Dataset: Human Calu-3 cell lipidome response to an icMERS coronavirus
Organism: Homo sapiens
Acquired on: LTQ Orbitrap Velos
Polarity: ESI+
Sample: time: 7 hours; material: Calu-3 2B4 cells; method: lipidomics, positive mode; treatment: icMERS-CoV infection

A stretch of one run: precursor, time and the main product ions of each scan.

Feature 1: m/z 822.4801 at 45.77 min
459.4473	12
460.3486	19
483.2548	20
484.3186	24
518.4066	8
604.4669	53
623.5606	100
637.6438	9
654.5885	9
686.9747	8
763.7475	36
765.2345	9
787.6409	8
804.7853	29

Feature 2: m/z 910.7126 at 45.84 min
283.0013	23
285.0658	20
474.2399	24
626.4802	14
648.7157	64
649.6141	40
650.6682	100
651.6302	19
690.8248	16
692.3903	62
826.6769	16
892.4923	16
893.6052	17
910.7209	44

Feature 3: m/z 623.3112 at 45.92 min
249.2146	6
267.2199	54
321.9840	35
563.4913	4
567.4122	9
604.7427	6
605.6637	25
606.3077	100

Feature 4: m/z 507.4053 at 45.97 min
95.8719	48
125.0276	53
236.8649	42
243.0167	75
319.6776	54
352.8408	47
356.1665	49
373.6600	49
465.2169	54
489.4707	100

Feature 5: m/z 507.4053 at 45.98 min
253.1743	7
409.3997	7
447.5008	7
448.4906	6
450.2051	4
451.2963	4
461.5040	10
462.5265	4
465.4174	9
471.5355	5
477.3363	9
489.4585	100
490.3976	14
495.4824	5

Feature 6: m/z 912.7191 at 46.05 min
286.9633	47
450.2794	10
632.4542	13
649.6494	11
652.6790	100
653.6195	9
702.3765	10
723.5710	8
793.6336	15
826.0040	13
839.6821	7
876.7247	7
894.7313	11
895.8164	11

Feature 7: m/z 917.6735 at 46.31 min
469.4099	58
470.4145	100
471.4101	58

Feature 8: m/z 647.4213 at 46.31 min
479.2346	11
535.2972	67
591.3594	97
647.4222	100

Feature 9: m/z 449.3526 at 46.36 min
85.0586	27
86.0483	14
99.0158	21
100.1278	13
141.0815	83
142.0664	64
143.1082	18
289.1973	39
290.1952	93
291.1698	100
307.2535	5
308.2550	19
309.2369	22
431.4225	4

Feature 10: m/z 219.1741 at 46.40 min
82.0117	9
99.0591	33
120.9761	60
135.0199	13
138.1110	12
149.1910	19
159.9839	10
162.0269	12
173.0960	17
177.1575	27
190.0558	21
191.1877	10
201.1807	100
203.2428	62

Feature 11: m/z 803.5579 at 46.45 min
184.0735	100
185.0770	11
219.1745	33
220.1778	24
221.1802	4
803.5657	5

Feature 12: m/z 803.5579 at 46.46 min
184.0067	10
203.1567	6
204.1207	7
219.1334	100
220.1149	79
221.1725	14
604.7709	5
700.5971	6
717.4651	9
730.4102	7
745.6895	8
784.7910	7
785.8013	38
786.5847	57

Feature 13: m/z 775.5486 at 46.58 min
184.0194	38
339.3064	100
437.4001	5
576.6273	27
603.7408	10
677.6376	4
717.6572	9
757.6097	26
758.6743	9

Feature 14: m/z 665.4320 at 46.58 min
146.9816	16
184.0712	5
213.1044	5
227.7819	5
471.3461	5
479.2321	16
495.2653	8
497.2442	31
535.2963	42
541.4780	100
553.3007	17
591.3582	62
609.3547	5
647.4225	78

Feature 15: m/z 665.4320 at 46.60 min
541.6127	13
591.4716	11
609.4788	36
647.5551	100

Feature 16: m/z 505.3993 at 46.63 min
155.0692	9
255.1950	22
285.2075	11
361.3008	17
407.4978	14
417.6972	10
445.4233	28
446.6673	10
460.3389	10
470.6616	12
475.8722	21
487.5398	100
488.5476	33
497.3547	20

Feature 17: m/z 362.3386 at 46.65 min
264.2705	6
275.1580	4
283.2003	3
310.8281	3
362.3402	100

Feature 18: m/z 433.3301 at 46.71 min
85.0606	30
99.0715	12
127.0343	66
141.0191	66
148.9268	45
209.0306	8
275.1915	91
289.0861	100
293.1563	21
307.1394	31
313.2335	22
320.9682	34
322.8351	38
415.3835	43

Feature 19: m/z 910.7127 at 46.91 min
283.0106	29
284.0509	8
285.0172	8
463.2676	9
613.5323	7
628.5701	15
648.5884	8
649.7210	8
650.6190	100
651.5820	9
726.6989	10
850.6777	9
851.5928	9
892.6597	14

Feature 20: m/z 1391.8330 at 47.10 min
366.1333	32
637.1168	40
688.8370	55
741.6483	58
748.7262	10
879.3528	65
971.7200	9
987.8394	63
1186.7053	65
1202.8257	24
1230.7112	55
1331.8655	18
1346.8870	100

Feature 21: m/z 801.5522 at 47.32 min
146.9818	17
184.0734	58
185.0773	6
219.1744	100
596.4711	6
618.4568	36
742.4468	5

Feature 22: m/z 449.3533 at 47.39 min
92.9228	4
94.8668	5
123.1160	6
149.0233	89
150.0267	74
151.0276	29
158.0310	5
189.8819	4
247.0918	6
449.3584	100

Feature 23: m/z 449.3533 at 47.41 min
85.0613	22
86.0683	10
99.0337	19
100.0319	12
141.0334	62
142.0316	50
143.0354	15
148.9070	9
289.1674	40
290.1511	94
291.1222	100
308.1980	17
309.1874	18
431.3094	16

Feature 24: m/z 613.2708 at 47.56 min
239.1868	40
327.3344	27
340.0288	20
594.7832	8
596.2348	100

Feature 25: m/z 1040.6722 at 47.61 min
518.6799	5
536.5919	18
554.5957	12
596.3757	5
860.7393	16
878.7484	15
996.0663	4
1022.8014	100

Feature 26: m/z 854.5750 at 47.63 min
184.0350	50
287.0828	23
645.6172	5
655.6288	27
767.5469	100
769.7172	10
795.6890	18
819.6409	10
824.8288	6
836.7965	25
837.7648	24

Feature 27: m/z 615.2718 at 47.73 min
239.2235	19
240.2044	6
241.1281	9
327.2636	27
328.2837	35
340.0339	5
342.0470	12
596.3604	6
598.1101	100

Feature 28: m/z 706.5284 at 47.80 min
184.0735	100
185.0770	24
186.0777	10

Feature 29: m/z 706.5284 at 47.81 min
184.0267	100
185.0280	26
186.0312	14

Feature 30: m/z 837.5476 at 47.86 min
184.0131	4
401.1675	15
481.1760	5
499.1478	25
577.6319	12
626.7747	7
651.7376	10
652.6804	100
752.5027	7
763.5594	20
778.6086	13
779.7441	5
819.5410	40
820.6531	7

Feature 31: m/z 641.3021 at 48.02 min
202.1143	13
227.2567	20
342.3054	19
516.5159	15
517.4044	58
518.0145	18
543.6664	15
581.6725	28
585.5275	73
605.6241	17
622.6536	17
623.5533	100
624.5577	92
625.1968	14

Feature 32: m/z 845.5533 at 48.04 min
505.3323	14
559.4843	11
585.5897	100
586.2296	4
660.7185	6
827.6525	7

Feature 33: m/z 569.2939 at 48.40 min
401.1067	18
457.1690	100
513.2313	13

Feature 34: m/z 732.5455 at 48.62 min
183.9967	100
184.9721	22
186.0669	11

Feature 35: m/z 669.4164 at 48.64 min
295.3030	38
311.3412	14
376.3317	15
506.7286	11
545.4557	11
562.4673	11
566.6114	14
571.5787	18
609.4049	10
611.4164	53
624.0383	15
651.5533	78
652.3940	100
660.9088	29

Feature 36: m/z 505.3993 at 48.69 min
251.2816	9
281.0497	15
283.0283	13
370.8162	12
417.2260	20
419.4224	11
445.4538	9
448.3712	9
449.3906	17
459.7476	10
469.4844	17
487.4740	100
488.5361	23
496.9700	27

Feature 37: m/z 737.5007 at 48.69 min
176.1423	5
184.0732	100
185.0766	14
186.0724	5
302.6693	4
346.7955	4
382.6514	5
531.5757	4
542.7024	6
596.4675	5
600.1281	5

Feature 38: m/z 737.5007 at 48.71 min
184.0804	36
185.9697	8
552.4830	19
595.5491	16
596.5822	100
637.4618	8
639.5309	31
677.4654	37
678.5464	22
679.3884	18
701.7504	9
718.5723	13
719.5064	58
720.5795	11

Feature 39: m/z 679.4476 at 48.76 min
184.0735	65
185.0772	11
383.1406	17
437.1881	12
439.2031	52
455.1984	26
493.2505	29
495.2656	25
511.2611	100
549.3123	10
567.3240	20
605.3755	5

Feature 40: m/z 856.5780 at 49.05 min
184.0984	100
185.1411	12
186.1117	14
592.6216	6
684.6005	30
685.6924	8
753.8030	4
769.7466	12
796.8057	10
797.7028	7
798.6833	6
838.8630	12

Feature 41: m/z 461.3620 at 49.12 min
83.0441	5
85.0155	29
99.0554	37
113.0567	10
141.0302	76
148.9462	7
155.0190	60
289.0506	100
303.0950	92
307.1563	33
321.1844	29

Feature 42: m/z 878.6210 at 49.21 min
536.5234	30
554.6526	9
716.2839	4
793.5137	16
818.8180	5
819.7608	9
860.7703	100

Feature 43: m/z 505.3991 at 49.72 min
289.3513	4
367.3977	5
401.1835	4
407.3417	4
435.3932	5
444.7132	7
445.4666	20
447.5112	10
459.5105	9
487.5226	100
488.5023	12
489.5652	5
496.1679	4
497.2837	36

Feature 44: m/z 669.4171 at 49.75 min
100.0329	5
177.1958	6
183.2361	5
198.9625	6
209.1944	5
211.2092	7
255.2005	5
315.9421	7
499.2392	100
519.7067	7
555.3023	29
565.6593	6
669.4098	12

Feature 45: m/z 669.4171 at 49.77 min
251.2501	5
295.2504	7
327.3687	5
476.6784	5
489.4786	6
611.4094	100
622.4550	4
624.7132	5
625.7711	5
651.5827	38
652.6242	12

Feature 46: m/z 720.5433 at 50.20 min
184.0061	100
184.9747	22
186.0065	10
362.2031	12
535.5717	4
702.6474	5

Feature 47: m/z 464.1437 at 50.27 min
126.1284	6
147.0648	8
149.0448	25
151.0423	8
341.0195	17
342.0188	17
343.0152	100
359.0277	12
360.0306	7
361.0260	74
418.7032	5
431.0872	20
449.2910	6
455.0335	6

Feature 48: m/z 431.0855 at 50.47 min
318.9802	4
320.9301	8
341.0511	18
342.0829	13
343.0502	100
344.0398	5
361.0470	12

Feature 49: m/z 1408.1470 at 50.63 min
703.7467	98
704.6934	100
705.6626	17
718.7341	5
886.7579	62
887.7467	81
888.7551	16

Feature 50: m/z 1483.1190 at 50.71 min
703.6813	49
780.6722	69
794.7784	8
963.6987	100

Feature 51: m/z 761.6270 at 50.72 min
95.0853	5
184.0733	100
185.0769	14
186.0775	5
265.2540	5
577.5184	89

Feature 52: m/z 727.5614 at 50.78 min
146.9817	7
542.4897	10
543.4940	24
544.4969	70
667.4860	16
668.4894	100
727.5636	24

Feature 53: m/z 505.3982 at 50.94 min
270.3158	31
359.2442	6
365.4088	7
429.3549	8
431.8818	7
435.4325	6
445.3399	8
447.0681	18
460.6569	11
469.5092	15
487.4438	100
488.5982	90
490.0807	9
497.0215	41

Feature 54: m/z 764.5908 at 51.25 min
184.0735	100
337.2742	13
623.5043	21
666.4608	8

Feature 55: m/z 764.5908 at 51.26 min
184.0144	9
579.6282	19
623.5734	100
666.5441	7
706.6487	52

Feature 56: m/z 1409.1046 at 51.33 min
703.6458	59
704.6575	19
706.6068	70
707.5908	24
720.6194	7
889.6022	100
890.6234	37

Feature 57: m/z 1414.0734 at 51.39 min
706.7618	87
707.6476	100
708.6057	18
720.6768	12
721.6785	15
889.7305	5
890.7334	7
1354.0381	4

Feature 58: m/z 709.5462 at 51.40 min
184.0734	100
185.0769	36
186.0777	26

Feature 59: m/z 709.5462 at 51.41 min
183.9885	100
184.9730	36
185.9517	24

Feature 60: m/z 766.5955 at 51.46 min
146.9817	17
184.0733	100
185.0768	9
186.0774	4
561.4871	9
583.4698	27
625.5104	9
668.4571	7
707.4615	15

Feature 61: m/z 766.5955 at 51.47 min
184.0190	18
583.5774	12
624.5886	10
625.6029	67
668.6077	11
707.5560	100
708.6526	70
748.6436	4
749.7094	4

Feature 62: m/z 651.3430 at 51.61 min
295.2647	78
322.0434	42
341.3287	5
632.8879	6
634.2654	100

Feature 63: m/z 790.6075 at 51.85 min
184.0054	29
603.6378	5
604.6807	8
605.6923	66
649.6497	30
692.6678	8
731.6403	6
732.6823	100
772.6937	5

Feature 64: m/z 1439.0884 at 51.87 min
706.6493	89
707.6313	28
720.6582	13
721.6511	4
732.6857	100
733.6337	33
746.6628	15
747.6795	4
889.6708	5
915.6752	7

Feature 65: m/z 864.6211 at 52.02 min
522.6133	8
540.5456	100
653.5949	5
679.6926	6
702.5958	11
806.5935	19

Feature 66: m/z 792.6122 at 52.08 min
146.9818	16
184.0732	100
185.0764	6
587.5021	7
609.4840	16
694.4748	6

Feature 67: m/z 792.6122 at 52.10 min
183.9718	8
607.6950	12
609.6248	4
651.6494	7
733.5553	47
734.6419	100

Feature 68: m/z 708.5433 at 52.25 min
124.9998	6
184.0733	100
185.0771	27
186.0776	14

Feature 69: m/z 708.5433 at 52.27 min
183.9892	100
184.9596	30
185.9478	13

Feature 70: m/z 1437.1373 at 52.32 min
705.6729	62
732.6027	99
746.6556	10
915.6455	100

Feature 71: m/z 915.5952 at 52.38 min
184.0733	100
297.2577	5
315.2682	10
341.3049	13
371.2939	14
655.5664	8
732.5519	4

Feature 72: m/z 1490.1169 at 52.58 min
732.6414	99
746.6783	15
758.0581	7
758.6702	100
772.6696	16
915.7335	6
941.7112	6
1431.1238	6

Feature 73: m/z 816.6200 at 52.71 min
184.0113	24
605.7601	16
629.6553	13
630.6829	15
631.6891	100
675.6803	4
718.6568	8
757.7408	13
758.6677	21
798.6735	5
799.8076	5

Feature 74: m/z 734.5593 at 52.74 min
183.9986	100
184.9856	25
185.9892	11

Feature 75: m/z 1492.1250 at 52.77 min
732.6559	81
733.6747	100
734.6566	31
746.7230	10
747.7103	12
758.6790	72
759.6943	100
760.6846	43
772.6908	11
773.7117	20
774.7285	6
916.7698	6
942.7821	6
1433.2065	8

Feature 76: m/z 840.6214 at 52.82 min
629.8608	5
641.6970	7
653.6937	11
654.7662	15
655.7024	100
781.7750	5
782.7134	43
822.8250	4

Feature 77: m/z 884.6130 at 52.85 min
184.1683	17
476.4503	28
504.4861	18
561.1831	17
579.6911	18
602.3731	21
606.8813	24
630.5239	20
685.7402	17
733.4755	13
824.7267	100
850.8474	13
866.8652	48
867.8141	18

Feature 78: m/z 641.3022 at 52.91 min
267.2158	60
340.0114	28
622.7664	5
624.2323	100

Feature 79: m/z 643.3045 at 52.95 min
267.2657	35
268.2682	14
340.1042	6
341.2717	12
342.1479	14
359.4087	6
626.1943	100

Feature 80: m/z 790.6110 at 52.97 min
184.0354	79
524.4052	7
591.6443	24
603.6959	4
604.6801	4
605.6764	100
649.6207	25
692.5800	13
730.6241	18
731.6721	13
732.6693	74

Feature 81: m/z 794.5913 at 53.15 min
183.9683	100
185.0352	11
605.6846	6
609.7154	16
611.5385	24
612.6346	8
651.6219	9
653.6547	38
671.6379	12
735.5101	18
736.5417	12
751.5739	9
776.4095	8
777.7936	6

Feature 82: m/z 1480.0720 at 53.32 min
720.6620	65
721.6725	86
722.6572	37
734.6935	11
735.6866	11
736.6233	8
758.6364	64
759.6353	100
760.6517	53
772.7322	6
773.6022	16
904.7305	9
942.7384	5
1421.2820	7

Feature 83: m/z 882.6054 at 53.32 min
104.1068	16
175.8325	6
184.0735	100
226.9137	6
290.3122	6
308.0045	24
308.0659	21
438.8358	6
453.3067	6
459.1050	6
478.3289	12
502.3286	30
510.1057	6
641.4578	6

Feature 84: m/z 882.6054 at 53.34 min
308.0718	35
478.4880	16
502.3853	40
503.4997	7
565.3588	6
575.6338	9
626.4836	47
683.7126	5
795.4898	6
800.7631	5
822.6641	100
823.7473	9
830.0104	5
864.7822	7

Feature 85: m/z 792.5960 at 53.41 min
183.9734	41
605.6378	5
606.7007	9
607.6245	33
649.6952	10
650.6768	49
651.5815	100

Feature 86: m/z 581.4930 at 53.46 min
184.9995	11
201.0686	8
255.1888	8
261.2661	10
267.2262	14
277.3235	7
279.2313	100
281.3139	7
283.2046	9
469.3735	29
489.4804	12
525.1953	21
563.5519	47
564.5535	7

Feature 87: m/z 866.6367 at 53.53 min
656.7171	11
668.6638	12
682.7009	30
808.6079	28
809.6960	100
850.6375	7

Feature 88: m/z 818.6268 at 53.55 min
183.9435	59
605.6273	16
606.6477	19
607.6547	36
632.9481	14
633.7739	100
649.7051	8
677.7507	16
720.5938	23
758.6580	9
759.6008	46
760.7019	24
800.8271	15
801.6401	5

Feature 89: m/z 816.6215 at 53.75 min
184.0168	5
605.5986	23
631.6258	100
675.5551	10
718.5981	6
757.6087	7
758.6268	8

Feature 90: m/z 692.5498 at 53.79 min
183.9932	100
184.9874	24
186.0121	8

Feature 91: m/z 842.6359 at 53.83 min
184.0152	41
655.7045	12
656.7181	19
657.7080	100
783.6801	9
784.7225	24
